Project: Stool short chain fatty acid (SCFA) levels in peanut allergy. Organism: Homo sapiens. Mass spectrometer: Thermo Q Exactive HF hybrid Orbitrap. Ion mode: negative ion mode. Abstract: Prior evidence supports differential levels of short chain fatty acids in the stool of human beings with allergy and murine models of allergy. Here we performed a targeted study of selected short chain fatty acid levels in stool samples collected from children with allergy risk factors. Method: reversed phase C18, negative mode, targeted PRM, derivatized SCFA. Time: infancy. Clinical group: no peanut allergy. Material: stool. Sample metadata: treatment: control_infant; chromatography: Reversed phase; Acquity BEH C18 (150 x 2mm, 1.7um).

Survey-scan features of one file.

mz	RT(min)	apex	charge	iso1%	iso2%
182.9208	8.11	1.5e4	-	-	-
351.9693	8.12	2.5e4	-	-	-
176.9514	8.12	1.8e4	-	-	-
364.1346	8.12	1.4e4	-	-	-
484.1802	8.12	1.4e4	-	-	-
277.8768	8.12	2.3e4	-	-	-
223.0854	8.12	1.8e4	-	-	-
293.8849	8.12	1.6e4	-	-	-
342.9478	8.12	1.2e4	-	-	-
329.1430	8.12	1.1e4	-	-	-
343.9061	8.13	2.2e4	-	-	-
175.9679	8.13	1.2e4	-	-	-
429.8599	8.13	1.0e4	-	-	-
163.9405	8.13	1.0e4	-	-	-
180.9293	8.13	9.2e3	-	-	-
292.9090	8.13	9.8e3	-	-	-
323.9095	8.13	9.6e3	-	-	-
309.8796	8.14	1.4e4	-	-	-
265.9106	8.14	1.3e4	-	-	-
199.9207	8.14	1.2e4	-	-	-
299.0960	8.14	1.1e4	-	-	-
318.9791	8.14	1.0e4	-	-	-
172.0972	8.14	8.2e3	-	-	-
190.8878	8.14	7.5e3	-	-	-
282.9537	8.14	9.4e3	-	-	-
358.1415	8.14	9.2e3	-	-	-
358.1780	8.14	7.8e3	-	-	-
224.9993	8.14	1.5e4	-	-	-
185.0812	8.14	1.3e4	-	-	-
167.8360	8.14	1.1e4	-	-	-
312.0995	8.14	9.2e3	-	-	-
249.9048	8.14	9.1e3	-	-	-
282.9363	8.14	8.7e3	-	-	-
324.9427	8.14	8.0e3	-	-	-
202.9860	8.14	8.0e3	-	-	-
214.1071	8.14	7.5e3	-	-	-
255.8222	8.14	7.3e3	-	-	-
411.8941	8.14	5.1e3	-	-	-
207.8364	8.15	2.5e4	-	-	-
205.8392	8.15	2.4e4	-	-	-
163.8965	8.15	1.9e4	-	-	-
261.8511	8.15	1.4e4	-	-	-
182.8994	8.15	1.3e4	-	-	-
226.9176	8.15	1.3e4	-	-	-
271.1012	8.15	1.1e4	-	-	-
209.8333	8.15	8.3e3	-	-	-
280.0941	8.15	8.3e3	-	-	-
190.9040	8.15	8.2e3	-	-	-
339.9089	8.15	8.2e3	-	-	-
168.9482	8.15	7.2e3	-	-	-
201.9320	8.15	6.7e3	-	-	-
356.8309	8.15	6.4e3	-	-	-
321.9426	8.15	6.2e3	-	-	-
165.8936	8.15	6.1e3	-	-	-
169.8329	8.15	5.9e3	-	-	-
390.8746	8.15	5.9e3	-	-	-
363.8698	8.15	5.4e3	-	-	-
327.1274	8.15	1.2e4	-	-	-
364.8778	8.15	7.9e3	-	-	-
329.8386	8.15	6.3e3	-	-	-
162.0188	8.16	9.2e3	-	-	-
157.0497	8.16	7.5e3	-	-	-
292.1282	8.16	7.2e3	-	-	-
392.8700	8.16	5.2e3	-	-	-
250.1447	8.16	1.2e4	-	-	-
324.8825	8.16	9.2e3	-	-	-
151.0391	8.16	6.4e3	-	-	-
174.9968	8.17	1.4e4	-	-	-
265.8898	8.17	1.3e4	-	-	-
325.8623	8.17	9.8e3	-	-	-
328.8945	8.17	8.6e3	-	-	-
179.9020	8.17	7.4e3	-	-	-
226.0472	8.17	7.1e3	-	-	-
254.9055	8.17	6.9e3	-	-	-
231.0870	8.17	5.8e3	-	-	-
159.8930	8.17	5.6e3	-	-	-
265.1090	8.17	1.9e4	-	-	-
322.0479	8.17	1.0e4	-	-	-
288.9005	8.17	9.1e3	-	-	-
387.8762	8.17	5.2e3	-	-	-
171.0192	8.17	5.2e3	-	-	-
228.1253	8.18	1.5e4	-	-	-
321.9041	8.18	1.3e4	-	-	-
165.0548	8.18	1.0e4	-	-	-
436.8774	8.18	1.5e4	-	-	-
324.9988	8.18	1.3e4	-	-	-
370.8868	8.19	1.6e4	-	-	-
307.0314	8.19	1.6e4	-	-	-
376.9039	8.19	1.3e4	-	-	-
286.9085	8.19	1.1e4	-	-	-
180.9298	8.19	1.0e4	-	-	-
355.1588	8.19	2.6e4	-	-	-
339.0877	8.19	2.2e4	-	-	-
292.0344	8.19	2.2e4	-	-	-
318.9999	8.19	1.8e4	-	-	-
334.0251	8.19	1.8e4	-	-	-
188.9070	8.19	1.7e4	-	-	-
255.0696	8.19	9.7e3	-	-	-
156.8944	8.19	8.1e3	-	-	-
333.0348	8.19	2.3e4	-	-	-
